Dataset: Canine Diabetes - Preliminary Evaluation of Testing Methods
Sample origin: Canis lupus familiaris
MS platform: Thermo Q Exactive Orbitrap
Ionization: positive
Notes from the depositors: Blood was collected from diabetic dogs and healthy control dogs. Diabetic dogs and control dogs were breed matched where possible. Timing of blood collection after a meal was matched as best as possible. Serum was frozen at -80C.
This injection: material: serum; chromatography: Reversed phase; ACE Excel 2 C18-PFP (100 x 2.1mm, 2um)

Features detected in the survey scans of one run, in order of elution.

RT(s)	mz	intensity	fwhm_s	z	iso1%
381	186.956	2.7e5	114	-	-
381	328.138	2.6e5	3	1	18
382	82.537	6.4e5	81	-	-
383	195.065	5.0e5	2	1	11
383	211.107	3.8e5	2	-	-
384	158.117	1.9e5	3	-	-
384	222.079	2.3e5	3	1	10
385	216.122	2.6e5	2	-	-
386	152.128	1.9e5	2	-	-
386	135.101	2.1e5	4	-	-
387	123.080	3.2e5	9	-	-
387	185.626	2.2e5	5	-	-
387	117.091	1.9e5	2	-	-
387	89.507	5.7e5	13	-	-
387	124.087	2.1e5	82	-	-
388	180.101	1.3e6	2	1	11
389	136.075	9.6e5	3	1	8
389	163.086	2.8e5	3	1	11
389	94.065	2.7e5	2	-	-
389	120.044	2.4e5	3	-	-
389	146.060	2.0e5	2	1	13
389	231.073	3.2e5	2	1	11
389	116.070	8.4e5	1	-	-
389	147.076	7.1e5	1	-	-
389	202.143	5.0e5	2	1	12
389	114.066	4.2e5	1	-	-
389	139.531	3.3e5	1	-	-
389	136.048	2.6e5	2	-	-
389	120.065	2.4e5	1	-	-
389	130.050	1.9e5	1	-	-
394	99.512	4.2e5	101	-	-
394	82.022	2.7e5	22	-	-
395	267.077	2.3e5	2	1	11
395	245.095	1.8e5	2	1	12
396	194.117	1.3e6	15	-	-
397	287.073	7.2e5	2	1	12
397	282.118	3.0e5	2	1	9
397	190.107	1.7e5	3	-	-
397	171.112	4.9e5	4	1	9
397	310.149	2.1e5	2	1	16
397	144.102	2.2e5	5	-	-
397	150.049	1.2e6	2	2	13
397	242.099	8.4e5	2	1	11
397	170.562	7.8e5	2	2	15
397	159.054	5.9e5	2	2	13
397	119.049	2.1e5	2	-	-
398	158.081	1.3e6	7	1	8
398	180.063	2.0e5	7	-	-
398	134.045	3.4e5	2	-	-
399	240.180	7.0e5	2	1	11
399	212.149	3.4e5	2	-	-
399	221.091	4.8e5	2	1	14
399	143.039	4.4e5	102	-	-
399	262.164	4.9e5	2	1	13
400	146.060	2.9e5	2	1	11
400	211.107	2.4e5	2	-	-
400	193.097	2.2e5	2	1	13
402	186.185	4.0e5	2	1	13
403	100.112	4.3e5	3	1	8
403	202.143	1.2e6	2	1	10
404	305.085	8.5e5	2	1	12
404	151.061	5.3e5	2	1	5
404	283.103	5.3e5	2	1	12
404	216.123	5.1e5	2	1	12
404	367.149	2.1e5	2	1	20
404	227.102	4.0e5	3	1	12
404	146.081	2.6e5	3	-	-
405	100.076	1.9e5	10	-	-
405	324.100	1.7e5	2	1	17
405	206.206	2.9e5	11	2	29
406	170.081	2.1e5	2	-	-
407	88.076	2.1e5	24	-	-
408	189.123	3.5e5	2	1	14
408	237.086	6.3e5	2	1	18
408	286.103	3.4e5	2	1	12
408	154.061	2.5e5	2	-	-
409	138.091	8.3e5	2	1	8
409	157.083	1.2e6	2	1	6
409	231.170	4.2e5	2	1	14
410	247.128	4.7e5	2	1	11
410	82.022	3.4e5	18	-	-
410	208.096	2.5e5	2	1	11
410	77.999	1.7e5	12	-	-
410	152.070	1.7e5	2	-	-
411	326.145	2.0e5	2	1	11
411	103.050	1.8e5	81	-	-
411	89.507	8.4e5	23	-	-
411	122.096	3.4e5	5	-	-
412	221.092	5.0e5	3	1	12
413	382.170	5.3e5	2	1	14
413	210.562	4.5e5	2	2	18
413	220.117	3.9e5	2	1	10
413	273.059	9.3e5	2	1	10
413	137.046	5.4e5	2	-	-
413	210.112	2.1e5	13	-	-
413	311.170	1.7e5	2	1	19
415	111.044	3.1e5	3	-	-
415	89.507	8.6e5	3	-	-
415	129.055	2.8e5	3	-	-
415	212.206	3.4e5	11	2	29
